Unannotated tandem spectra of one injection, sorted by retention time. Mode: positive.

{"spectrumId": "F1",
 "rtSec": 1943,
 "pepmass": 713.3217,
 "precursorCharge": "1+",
 "mz": [310.187,374.043,445.310,453.428,458.337,470.337,524.627,572.035,615.620,616.449,654.548,668.550,686.062,697.260],
 "I": [27,36,44,39,27,34,36,79,50,31,26,27,25,100]}

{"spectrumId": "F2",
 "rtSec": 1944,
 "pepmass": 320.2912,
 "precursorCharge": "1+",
 "mz": [124.109,127.129,178.184,182.111,189.040,207.236,223.089,244.094,250.166,275.124,278.994,285.354,302.262,303.280],
 "I": [26,17,21,13,17,17,20,36,52,33,45,19,100,92]}

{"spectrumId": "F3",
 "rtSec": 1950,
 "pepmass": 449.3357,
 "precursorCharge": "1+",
 "mz": [251.164,329.200,360.313,361.397,371.217,386.284,389.139,393.203,404.303,406.280,413.243,417.317,431.423,432.491],
 "I": [5,3,5,4,8,3,7,6,12,3,7,3,100,20]}

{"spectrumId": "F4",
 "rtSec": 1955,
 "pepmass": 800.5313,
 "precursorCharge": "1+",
 "mz": [437.208,460.319,518.358,544.609,641.687,659.418,677.546,741.726,742.511,757.524,764.384,782.639,783.483,791.153],
 "I": [9,11,18,12,19,31,34,9,12,25,9,100,12,9]}

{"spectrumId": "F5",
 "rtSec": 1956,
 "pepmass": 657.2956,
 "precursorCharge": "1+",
 "mz": [184.100,285.339,341.384,438.283,455.281,484.472,485.281,489.495,498.667,537.629,558.653,597.511,638.626,639.546],
 "I": [47,60,62,40,45,54,64,37,35,41,51,51,78,100]}

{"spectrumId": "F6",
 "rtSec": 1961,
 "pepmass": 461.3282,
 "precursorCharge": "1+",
 "mz": [206.030,208.079,322.323,360.270,378.287,408.422,443.354,444.317,445.388,461.324],
 "I": [6,9,36,9,23,3,74,100,4,43]}

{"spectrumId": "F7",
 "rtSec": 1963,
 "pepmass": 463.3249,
 "mz": [208.047,210.035,266.273,322.292,323.290,324.340,362.337,378.234,379.273,380.252,444.364,445.321,446.295,447.219],
 "I": [7,8,3,29,9,3,7,2,6,24,20,100,94,2]}

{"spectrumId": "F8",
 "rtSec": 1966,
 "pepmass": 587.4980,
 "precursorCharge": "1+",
 "mz": [382.407,393.290,495.075,502.121,503.157,505.570,524.647,527.319,529.281,542.369,543.576,552.594,569.322,570.393],
 "I": [11,100,12,7,12,9,17,9,17,21,16,8,53,25]}

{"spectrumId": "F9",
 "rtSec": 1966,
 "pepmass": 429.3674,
 "mz": [98.984,149.045,206.073,208.953,318.922,341.017,346.230,359.028,412.276],
 "I": [100,7,4,46,6,14,5,22,7]}

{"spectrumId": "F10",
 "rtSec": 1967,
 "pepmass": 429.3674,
 "mz": [174.147,208.973,297.326,318.886,319.984,340.952,342.105,346.255,411.182,412.345,413.291],
 "I": [11,8,17,100,4,18,3,5,4,8,2]}

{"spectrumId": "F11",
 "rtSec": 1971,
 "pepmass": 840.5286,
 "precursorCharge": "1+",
 "mz": [95.085,131.085,147.079,184.073,185.076,207.998,294.314,341.304,392.290,633.581,655.559,657.501,681.506,699.515],
 "I": [3,3,3,100,3,24,8,39,4,6,3,3,6,21]}

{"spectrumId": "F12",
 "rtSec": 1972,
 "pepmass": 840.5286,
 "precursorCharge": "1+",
 "mz": [207.860,341.221,655.541,681.489,699.489,717.552,753.620,755.795,779.605,781.573,797.558,804.580,822.552,823.619],
 "I": [6,4,23,10,76,6,9,5,7,8,11,34,100,5]}

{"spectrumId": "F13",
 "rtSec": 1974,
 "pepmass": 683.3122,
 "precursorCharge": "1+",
 "mz": [283.281,336.194,392.671,393.344,523.569,598.149,601.341,607.378,619.685,625.212,638.312,664.606,665.595,666.293],
 "I": [27,27,16,18,17,19,42,21,19,37,100,96,70,18]}

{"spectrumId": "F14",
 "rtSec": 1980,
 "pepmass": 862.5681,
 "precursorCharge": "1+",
 "mz": [107.049,163.111,164.115,184.073,207.998,219.174,220.177,679.490,703.492,721.499,739.513,775.522,801.460,819.478],
 "I": [35,72,24,75,46,64,22,19,15,100,20,47,11,49]}

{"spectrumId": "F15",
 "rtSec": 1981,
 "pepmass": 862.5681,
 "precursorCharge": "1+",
 "mz": [220.125,499.312,592.217,593.244,648.397,649.249,677.599,721.576,739.551,775.479,803.503,819.454,826.552,844.559],
 "I": [9,9,72,100,13,16,10,36,17,43,27,91,15,51]}

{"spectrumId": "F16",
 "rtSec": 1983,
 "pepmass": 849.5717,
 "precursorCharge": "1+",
 "mz": [219.175,350.146,568.325,578.649,664.528,708.557,730.515,762.532,786.466,787.762,790.678,806.574,831.545,832.689],
 "I": [6,40,80,4,7,5,4,6,100,5,4,4,13,5]}

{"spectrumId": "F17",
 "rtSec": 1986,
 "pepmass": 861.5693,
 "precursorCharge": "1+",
 "mz": [219.065,486.201,498.229,592.236,643.466,648.296,774.510,818.403,819.499,843.557,844.636],
 "I": [2,5,8,100,3,15,4,4,2,9,3]}

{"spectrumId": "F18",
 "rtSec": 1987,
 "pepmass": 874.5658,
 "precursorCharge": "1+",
 "mz": [92.967,166.885,184.073,207.998,227.200,385.777,431.710,537.188,606.341,628.804,642.605,682.699,689.503,748.969],
 "I": [2,3,100,11,4,3,3,3,3,3,2,3,21,3]}

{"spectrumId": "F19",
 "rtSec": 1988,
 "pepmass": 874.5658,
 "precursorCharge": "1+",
 "mz": [506.381,524.444,575.668,577.548,688.465,689.603,746.350,786.816,787.543,789.061,814.399,815.559,856.611,857.599],
 "I": [9,16,13,9,22,83,9,9,27,16,15,18,100,23]}

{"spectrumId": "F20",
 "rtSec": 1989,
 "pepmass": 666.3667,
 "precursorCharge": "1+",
 "mz": [215.143,223.052,271.205,279.114,311.294,335.176,433.153,453.121,509.185,565.247,621.310],
 "I": [3,4,7,8,54,9,5,6,35,14,100]}

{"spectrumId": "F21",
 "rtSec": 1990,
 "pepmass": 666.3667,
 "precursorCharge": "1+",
 "mz": [291.216,309.237,311.240,312.247,565.241,581.278,611.401,621.293,622.125,648.213,649.370,657.491],
 "I": [2,3,37,5,2,3,2,100,4,3,4,3]}

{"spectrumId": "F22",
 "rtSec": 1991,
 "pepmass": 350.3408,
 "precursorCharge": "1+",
 "mz": [95.085,97.101,109.101,123.117,128.107,133.101,135.117,137.132,149.132,161.132,175.148,315.304,333.315,350.339],
 "I": [56,33,47,38,22,23,25,27,25,23,22,100,72,64]}

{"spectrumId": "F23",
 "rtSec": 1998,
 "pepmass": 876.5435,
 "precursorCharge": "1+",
 "mz": [577.558,603.677,605.566,691.657,748.405,789.444,791.287,815.734,816.921,817.610,833.508,844.449,858.668,859.767],
 "I": [88,46,26,32,17,25,45,19,32,59,38,24,100,36]}

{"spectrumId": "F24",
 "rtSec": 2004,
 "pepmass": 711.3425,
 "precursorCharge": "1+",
 "mz": [437.466,494.601,548.695,586.563,590.777,613.207,626.178,653.631,666.394,668.392,692.767,694.422,696.194,702.620],
 "I": [12,12,16,15,14,16,43,13,34,14,100,12,14,11]}

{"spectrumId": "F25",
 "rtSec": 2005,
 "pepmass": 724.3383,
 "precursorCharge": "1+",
 "mz": [364.314,365.237,411.086,500.407,583.557,598.317,600.527,624.954,625.663,626.541,664.005,681.330,705.827,706.522],
 "I": [16,22,16,16,36,18,17,19,100,40,18,30,66,90]}

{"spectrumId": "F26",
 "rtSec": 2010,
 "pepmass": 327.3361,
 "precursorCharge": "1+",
 "mz": [95.085,98.984,109.100,111.117,123.117,127.111,128.953,153.070,164.920,174.992,215.071,233.036,251.046,268.894],
 "I": [5,100,5,3,4,7,8,11,6,22,6,20,10,3]}

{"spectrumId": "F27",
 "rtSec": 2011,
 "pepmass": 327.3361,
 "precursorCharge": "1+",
 "mz": [133.017,175.007,215.083,225.182,239.241,245.049,250.927,253.210,258.039,267.304,281.270,282.031,285.035,309.204],
 "I": [5,9,2,3,8,5,100,4,4,5,23,3,3,12]}

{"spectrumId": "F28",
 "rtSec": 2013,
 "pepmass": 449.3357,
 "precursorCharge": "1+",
 "mz": [128.935,235.079,283.139,340.009,377.292,389.094,391.027,393.155,403.193,404.213,413.356,421.336,431.283,432.330],
 "I": [6,5,7,4,5,5,9,9,7,9,8,4,100,21]}

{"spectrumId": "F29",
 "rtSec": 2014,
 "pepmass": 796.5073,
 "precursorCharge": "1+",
 "mz": [119.085,129.055,146.982,184.073,185.077,217.122,266.284,315.197,341.303,364.260,389.227,415.248,613.479,655.493],
 "I": [3,3,4,100,2,2,26,4,3,43,2,2,29,8]}

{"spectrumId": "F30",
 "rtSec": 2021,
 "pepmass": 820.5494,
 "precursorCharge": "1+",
 "mz": [183.967,390.136,431.372,478.487,496.279,549.572,552.323,564.335,637.471,679.605,697.553,761.531,777.473,802.544],
 "I": [100,2,2,3,2,4,3,3,3,17,7,21,23,25]}

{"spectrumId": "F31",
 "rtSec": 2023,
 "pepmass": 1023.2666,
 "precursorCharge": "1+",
 "mz": [842.471,892.679,893.459,902.493,903.537,935.470,937.588,938.629,960.351,963.250,978.550,981.151,1004.451,1005.518],
 "I": [98,41,37,100,39,67,60,98,63,80,91,38,75,74]}

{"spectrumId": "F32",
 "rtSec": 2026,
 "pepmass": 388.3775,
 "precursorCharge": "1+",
 "mz": [163.181,206.201,211.032,284.255,302.114,303.002,316.282,325.290,343.224,344.111,353.201,370.225,371.232,378.792],
 "I": [37,12,9,14,35,10,19,37,100,17,19,68,33,23]}

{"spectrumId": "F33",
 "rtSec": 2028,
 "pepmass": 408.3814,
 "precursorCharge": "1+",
 "mz": [126.120,144.077,247.236,265.237,282.245,294.240,363.307,390.305],
 "I": [4,100,7,9,62,4,9,22]}

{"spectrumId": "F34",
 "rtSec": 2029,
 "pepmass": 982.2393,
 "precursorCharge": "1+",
 "mz": [340.086,607.600,608.214,626.102,861.650,894.508,895.489,896.529,897.664,921.808,950.407,963.511,965.035],
 "I": [6,3,100,5,2,4,4,5,2,3,2,4,13]}

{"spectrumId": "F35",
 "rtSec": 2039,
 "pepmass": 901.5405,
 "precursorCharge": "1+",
 "mz": [444.026,547.213,574.346,605.404,641.627,671.612,715.448,716.622,778.179,815.590,857.614,883.659,884.752,886.123],
 "I": [7,6,10,7,80,6,8,20,9,100,8,26,9,10]}

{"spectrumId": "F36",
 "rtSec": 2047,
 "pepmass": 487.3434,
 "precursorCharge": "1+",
 "mz": [206.033,208.138,292.248,348.318,349.369,386.339,404.294,405.361,434.482,442.389,469.379,470.334,471.342],
 "I": [4,8,3,38,4,7,27,2,2,2,70,100,17]}

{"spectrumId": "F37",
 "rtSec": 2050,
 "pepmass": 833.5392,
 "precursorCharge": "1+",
 "mz": [527.716,576.672,648.507,692.696,732.388,735.640,742.388,746.579,748.681,770.598,774.381,788.542,790.510,815.680],
 "I": [8,9,15,35,16,17,8,18,21,100,17,8,26,37]}

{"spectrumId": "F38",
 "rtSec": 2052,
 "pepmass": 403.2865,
 "mz": [170.021,198.170,200.082,203.989,205.998,264.259,320.162,384.427,386.254,403.281],
 "I": [12,2,4,3,23,4,53,3,100,50]}

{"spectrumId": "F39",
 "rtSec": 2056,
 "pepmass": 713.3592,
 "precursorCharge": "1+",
 "mz": [431.230,439.398,571.617,614.590,628.246,629.228,650.117,655.590,668.437,670.418,681.140,694.738,695.517,696.221],
 "I": [12,21,13,15,27,14,100,11,16,14,14,46,69,17]}

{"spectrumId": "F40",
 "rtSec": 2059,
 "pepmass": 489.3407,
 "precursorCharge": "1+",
 "mz": [207.954,210.043,348.259,349.267,350.404,388.278,403.985,405.237,406.235,407.201,470.353,471.340,472.310,473.271],
 "I": [3,7,29,12,3,9,2,6,19,3,15,93,100,16]}

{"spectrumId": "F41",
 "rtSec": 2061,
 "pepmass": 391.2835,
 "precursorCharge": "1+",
 "mz": [71.080,113.144,148.960,166.972,261.002,278.344,279.133,373.251],
 "I": [10,32,100,15,32,4,97,6]}

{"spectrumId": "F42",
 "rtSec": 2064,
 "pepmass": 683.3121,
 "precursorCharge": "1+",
 "mz": [297.258,311.294,325.263,343.167,397.258,399.303,544.672,597.852,638.292,647.832,654.997,664.512,665.533,666.260],
 "I": [17,8,11,16,6,14,6,6,11,7,5,17,26,100]}

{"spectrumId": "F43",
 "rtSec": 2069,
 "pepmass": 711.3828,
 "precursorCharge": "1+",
 "mz": [184.114,311.311,325.305,427.395,539.807,612.777,613.630,626.237,629.265,653.368,666.589,672.585,692.751,693.642],
 "I": [27,89,43,20,26,31,31,27,19,100,40,37,43,73]}

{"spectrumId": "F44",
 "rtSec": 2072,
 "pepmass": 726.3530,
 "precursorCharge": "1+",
 "mz": [287.176,397.197,419.678,567.867,584.435,627.620,628.590,652.466,653.305,682.346,685.454,707.823,708.650,709.764],
 "I": [5,8,6,6,9,100,44,5,5,9,6,39,14,10]}

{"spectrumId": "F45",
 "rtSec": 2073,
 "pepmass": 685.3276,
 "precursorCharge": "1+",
 "mz": [246.093,311.914,342.079,355.140,381.362,400.099,411.390,429.108,430.103,523.359,600.050,625.556,666.842,667.540],
 "I": [13,15,16,24,19,14,13,59,100,15,31,19,29,26]}

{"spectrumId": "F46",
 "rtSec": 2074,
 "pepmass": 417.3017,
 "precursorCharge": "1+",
 "mz": [170.154,206.025,278.179,293.122,329.311,334.144,354.207,357.264,372.221,381.265,390.270,399.278,400.239,401.285],
 "I": [9,20,3,5,2,44,2,6,11,3,2,23,100,3]}

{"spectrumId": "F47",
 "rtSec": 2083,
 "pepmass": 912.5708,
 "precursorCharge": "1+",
 "mz": [124.937,176.992,198.974,373.211,374.214,385.273,509.204,510.207,527.214,528.217,562.260,583.241,584.243,825.454],
 "I": [9,13,4,6,6,42,100,93,54,50,4,5,7,4]}

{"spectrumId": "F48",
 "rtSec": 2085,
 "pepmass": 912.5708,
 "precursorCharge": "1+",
 "mz": [385.269,509.216,510.212,511.197,528.333,825.490,867.468,894.544],
 "I": [49,100,58,9,4,4,4,4]}

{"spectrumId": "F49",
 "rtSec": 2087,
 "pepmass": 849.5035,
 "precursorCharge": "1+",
 "mz": [311.251,385.306,387.215,465.248,581.588,621.524,664.527,695.322,726.513,775.498,790.376,800.613,806.502,831.506],
 "I": [9,100,7,13,6,12,8,8,10,6,5,5,10,88]}

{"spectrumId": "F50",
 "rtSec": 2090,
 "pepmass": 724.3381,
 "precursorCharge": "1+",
 "mz": [332.042,339.176,414.200,418.310,491.562,603.619,625.667,626.451,638.908,644.767,679.342,679.951,705.827,706.773],
 "I": [17,32,16,26,20,22,71,32,24,16,23,25,58,100]}

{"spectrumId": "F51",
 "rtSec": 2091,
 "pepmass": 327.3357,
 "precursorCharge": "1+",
 "mz": [97.102,98.984,108.987,109.101,127.111,133.085,153.070,164.920,171.079,174.992,186.220,229.102,233.035,251.047],
 "I": [5,100,4,12,9,5,14,10,6,21,5,6,24,9]}

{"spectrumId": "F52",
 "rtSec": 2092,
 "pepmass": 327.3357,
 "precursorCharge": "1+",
 "mz": [127.150,169.140,175.082,239.203,245.192,250.981,267.281,280.692,291.185,309.283,310.179],
 "I": [3,3,15,5,3,100,11,5,3,14,2]}

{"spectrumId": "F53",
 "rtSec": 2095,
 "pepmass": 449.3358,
 "mz": [234.942,262.043,267.009,310.213,335.310,370.053,371.257,389.217,391.090,403.198,404.254,413.341,431.312,432.349],
 "I": [5,3,4,4,3,7,16,6,9,4,9,5,100,17]}

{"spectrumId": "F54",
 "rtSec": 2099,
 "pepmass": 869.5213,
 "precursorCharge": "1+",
 "mz": [505.438,684.565,697.501,751.617,762.444,771.506,776.572,782.780,784.773,810.522,811.491,839.319,851.420,860.588],
 "I": [13,68,12,11,10,18,13,28,42,42,10,16,100,12]}

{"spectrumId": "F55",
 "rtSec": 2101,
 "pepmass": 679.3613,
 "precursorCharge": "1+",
 "mz": [239.248,382.273,532.097,594.167,594.987,621.474,622.493,632.656,633.657,635.129,643.613,660.818,661.568,662.404],
 "I": [64,34,53,61,33,46,64,38,100,47,77,74,55,97]}

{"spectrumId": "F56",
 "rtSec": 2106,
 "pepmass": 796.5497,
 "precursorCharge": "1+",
 "mz": [183.958,496.097,537.546,613.505,655.544,737.561,753.477,778.606],
 "I": [100,4,2,4,6,29,4,13]}

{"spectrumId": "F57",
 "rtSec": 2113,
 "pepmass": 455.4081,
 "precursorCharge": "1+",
 "mz": [174.219,318.149,323.197,326.366,341.409,350.222,372.847,391.891,395.025,396.169,399.126,419.055,437.359,438.479],
 "I": [11,15,23,8,6,9,4,5,6,4,9,4,100,20]}

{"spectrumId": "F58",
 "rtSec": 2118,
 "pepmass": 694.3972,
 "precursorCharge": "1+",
 "mz": [161.174,255.285,312.185,317.328,428.205,504.379,571.462,582.350,605.394,621.538,637.596,638.434,639.441,676.866],
 "I": [21,31,20,22,24,23,25,21,29,23,100,58,19,27]}

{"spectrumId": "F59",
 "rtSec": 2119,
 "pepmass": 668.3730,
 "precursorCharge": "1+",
 "mz": [272.209,279.114,280.118,336.180,337.183,454.125,455.128,509.185,510.188,511.191,566.251,567.254,622.314,623.316],
 "I": [4,4,4,5,3,4,4,3,17,27,4,11,12,100]}

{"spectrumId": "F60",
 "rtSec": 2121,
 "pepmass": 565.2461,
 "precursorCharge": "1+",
 "mz": [215.088,241.147,271.158,279.060,335.150,453.140,509.179,509.835],
 "I": [4,4,11,6,18,7,100,4]}

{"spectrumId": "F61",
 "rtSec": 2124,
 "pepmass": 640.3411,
 "mz": [205.250,310.225,342.191,395.352,433.079,434.139,436.229,484.236,542.514,583.468,584.253,596.208,622.677,623.303],
 "I": [18,24,24,20,93,19,26,18,19,24,18,27,47,100]}

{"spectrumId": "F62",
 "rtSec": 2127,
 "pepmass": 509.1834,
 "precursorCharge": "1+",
 "mz": [223.038,279.137,397.096,453.117,453.826],
 "I": [12,8,5,100,4]}

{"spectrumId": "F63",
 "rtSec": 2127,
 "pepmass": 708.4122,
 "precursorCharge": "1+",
 "mz": [231.202,253.081,255.130,260.273,284.984,291.009,363.251,567.535,581.610,583.366,610.407,672.695,689.748,690.792],
 "I": [18,31,11,20,9,10,11,6,22,44,18,14,17,100]}

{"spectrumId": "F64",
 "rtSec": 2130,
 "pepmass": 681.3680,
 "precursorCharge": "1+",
 "mz": [155.102,211.066,293.168,323.214,341.406,397.250,622.587,663.897,664.598],
 "I": [21,17,100,34,92,58,68,49,51]}

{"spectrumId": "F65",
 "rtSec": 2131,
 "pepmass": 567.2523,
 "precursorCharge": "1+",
 "mz": [242.143,272.159,273.336,279.308,335.199,336.224,337.145,378.097,379.300,454.228,455.113,509.734,510.617,511.315],
 "I": [6,7,9,5,5,12,17,12,6,7,9,21,49,100]}

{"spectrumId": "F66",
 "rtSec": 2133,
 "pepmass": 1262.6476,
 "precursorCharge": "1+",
 "mz": [517.690,639.474,951.361,952.095,953.018,963.296,1165.027,1216.963,1232.012],
 "I": [8,11,100,42,17,5,9,20,30]}

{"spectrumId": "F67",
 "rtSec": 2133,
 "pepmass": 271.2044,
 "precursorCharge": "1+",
 "mz": [121.135,143.047,145.007,151.112,159.067,202.021,210.026,215.104],
 "I": [8,2,3,3,26,3,4,100]}

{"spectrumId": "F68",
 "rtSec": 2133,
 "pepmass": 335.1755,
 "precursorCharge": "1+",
 "mz": [193.087,204.994,213.218,215.141,222.983,227.095,243.232,249.052,251.056,271.158,277.159,279.084,281.132,305.148],
 "I": [6,3,8,10,24,2,46,3,2,45,8,100,9,3]}

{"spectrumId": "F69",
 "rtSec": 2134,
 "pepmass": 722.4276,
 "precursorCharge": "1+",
 "mz": [234.121,445.210,637.826,666.366,678.190,704.472],
 "I": [37,100,25,44,78,30]}

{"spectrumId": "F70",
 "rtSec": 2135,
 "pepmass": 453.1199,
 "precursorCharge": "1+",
 "mz": [141.070,143.086,147.021,159.081,175.016,205.041,211.052,223.052,224.055,241.063,279.115,297.125,397.060,453.123],
 "I": [4,6,4,10,7,5,3,100,3,31,6,5,29,18]}

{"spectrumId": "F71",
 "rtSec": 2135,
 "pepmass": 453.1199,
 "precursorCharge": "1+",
 "mz": [223.016,241.112,279.106,397.043,398.027],
 "I": [26,3,7,100,4]}

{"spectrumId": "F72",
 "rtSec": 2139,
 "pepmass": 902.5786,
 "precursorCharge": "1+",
 "mz": [501.141,514.337,568.203,603.490,618.333,628.595,631.892,664.859,815.628,816.663,859.594,862.190,871.944,886.024],
 "I": [7,13,11,9,10,16,11,8,100,18,10,14,11,15]}

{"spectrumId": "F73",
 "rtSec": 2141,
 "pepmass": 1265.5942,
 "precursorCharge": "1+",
 "mz": [643.433,644.341,645.273,646.270,913.288,1247.573,1252.241],
 "I": [46,100,47,2,3,2,5]}

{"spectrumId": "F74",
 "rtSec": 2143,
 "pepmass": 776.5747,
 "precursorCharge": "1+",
 "mz": [184.027,341.281,413.200,436.266,511.335,591.355,624.413,643.305,644.331,653.243,734.522,758.600],
 "I": [6,8,3,6,16,16,8,15,7,10,16,100]}

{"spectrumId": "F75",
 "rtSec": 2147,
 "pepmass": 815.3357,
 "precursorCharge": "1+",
 "mz": [194.985,281.216,465.160,510.689,536.517,595.388,643.590,656.268,674.724,728.383,756.323,758.105,771.165,797.527],
 "I": [30,53,92,23,61,23,52,21,25,27,73,25,42,100]}

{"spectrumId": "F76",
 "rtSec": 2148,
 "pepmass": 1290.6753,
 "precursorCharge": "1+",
 "mz": [295.140,592.825,656.415,889.377,936.650,980.985,993.789,1101.630,1117.698,1205.507,1272.035,1272.935,1273.874,1281.904],
 "I": [39,40,60,34,34,35,34,37,29,56,32,100,37,34]}

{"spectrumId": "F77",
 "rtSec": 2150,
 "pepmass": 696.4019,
 "mz": [324.339,430.204,524.508,529.415,555.184,576.486,580.647,599.583,609.193,638.932,660.240,677.905,678.511,688.339],
 "I": [26,44,26,58,27,38,37,100,32,48,34,42,62,28]}

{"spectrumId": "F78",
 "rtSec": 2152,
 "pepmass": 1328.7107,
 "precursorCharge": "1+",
 "mz": [468.251,639.153,1110.672,1214.825,1219.777,1243.503,1266.624,1268.782,1275.837,1281.012,1284.833,1285.748,1310.805,1321.215],
 "I": [28,26,29,54,32,77,43,29,41,32,56,40,100,35]}

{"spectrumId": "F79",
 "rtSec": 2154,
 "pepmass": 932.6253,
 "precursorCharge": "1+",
 "mz": [286.956,621.315,622.216,742.498,747.658,817.633,845.609,847.139,888.503,901.517,902.393,914.542,915.307,922.756],
 "I": [9,100,12,16,9,11,54,8,12,16,11,38,12,11]}

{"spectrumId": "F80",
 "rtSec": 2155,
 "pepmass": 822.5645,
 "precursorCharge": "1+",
 "mz": [183.997,341.372,431.300,549.603,637.494,639.635,681.519,699.565,724.741,737.415,763.610,779.606,786.494,804.609],
 "I": [44,14,7,6,6,7,41,8,6,5,26,27,12,100]}

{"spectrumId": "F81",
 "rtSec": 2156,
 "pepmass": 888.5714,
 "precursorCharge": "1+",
 "mz": [361.273,385.246,485.267,486.132,487.138,504.406,505.203,509.201,510.147,511.088,528.272,801.428,829.531,870.475],
 "I": [36,31,67,44,8,8,16,81,100,21,8,27,21,20]}

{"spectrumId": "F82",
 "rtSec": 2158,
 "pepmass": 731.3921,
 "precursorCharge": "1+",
 "mz": [309.114,491.343,589.657,613.397,617.359,667.495,671.516,673.224,675.378,682.417,688.435,712.599,713.702,722.279],
 "I": [43,39,60,35,41,71,32,49,57,33,28,100,91,79]}

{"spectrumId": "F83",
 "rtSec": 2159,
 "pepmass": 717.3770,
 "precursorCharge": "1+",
 "mz": [347.146,495.280,517.431,539.602,576.587,598.594,603.334,618.473,643.409,655.122,671.702,699.271,700.524,707.958],
 "I": [32,31,38,31,88,43,40,46,40,61,34,62,62,100]}

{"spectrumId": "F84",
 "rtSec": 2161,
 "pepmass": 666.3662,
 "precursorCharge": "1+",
 "mz": [215.143,223.052,271.205,279.114,335.177,433.154,453.122,509.185,565.247,621.310],
 "I": [3,4,7,10,10,6,8,41,13,100]}

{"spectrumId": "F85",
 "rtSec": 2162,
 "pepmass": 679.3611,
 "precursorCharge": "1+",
 "mz": [212.169,410.233,434.331,461.195,555.494,598.687,618.326,620.192,621.603,623.375,636.284,647.372,661.520,662.514],
 "I": [20,38,20,70,54,27,36,25,66,22,27,29,100,59]}

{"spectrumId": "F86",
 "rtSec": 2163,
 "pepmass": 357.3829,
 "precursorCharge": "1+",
 "mz": [114.971,133.114,148.960,245.168,247.035,265.255,269.099,271.191,297.261,311.235,312.178,313.123,329.177,339.296],
 "I": [8,12,9,100,8,9,9,6,9,17,9,9,7,48]}

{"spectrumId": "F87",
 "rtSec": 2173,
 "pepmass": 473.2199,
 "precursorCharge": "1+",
 "mz": [361.111,413.430,417.163,418.324,428.291,455.419,456.355],
 "I": [4,2,100,4,3,16,4]}

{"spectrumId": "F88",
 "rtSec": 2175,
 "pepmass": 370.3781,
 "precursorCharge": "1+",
 "mz": [106.086,116.968,118.984,128.953,134.979,159.014,184.855,192.897,195.036,268.950,310.998,311.294,328.081,370.380],
 "I": [4,47,3,2,2,3,2,3,100,7,2,10,4,6]}

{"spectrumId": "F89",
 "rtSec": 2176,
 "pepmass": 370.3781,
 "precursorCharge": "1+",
 "mz": [165.129,195.041,227.132,268.844,282.040,311.315,312.262,313.168,325.178,328.168,329.127,352.279,353.113,370.384],
 "I": [11,16,12,10,21,38,17,15,59,13,17,95,14,100]}

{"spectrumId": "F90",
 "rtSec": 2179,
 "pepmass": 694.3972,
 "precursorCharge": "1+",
 "mz": [239.189,425.100,483.371,562.487,563.378,564.536,588.277,593.183,609.204,634.761,635.454,637.387,650.256,676.214],
 "I": [34,44,86,68,38,41,46,48,59,47,69,39,55,100]}

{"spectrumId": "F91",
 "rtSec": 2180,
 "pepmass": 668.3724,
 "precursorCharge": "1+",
 "mz": [279.115,280.118,283.263,311.295,336.180,434.158,454.126,455.128,510.188,511.191,566.250,567.254,622.314,623.316],
 "I": [5,5,4,7,5,4,5,5,17,29,4,9,12,100]}

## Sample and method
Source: Mus musculus
Acquired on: LTQ Orbitrap Velos
Study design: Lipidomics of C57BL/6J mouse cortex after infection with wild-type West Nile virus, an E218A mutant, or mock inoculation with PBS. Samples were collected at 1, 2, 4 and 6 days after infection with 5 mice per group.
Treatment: West Nile virus E218A mutant
Extract: MPLEx chloroform/methanol, lipid phase
Method: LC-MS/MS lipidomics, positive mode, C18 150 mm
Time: 1 days
Material: brain cortex
Strain: C57BL/6J
Dataset: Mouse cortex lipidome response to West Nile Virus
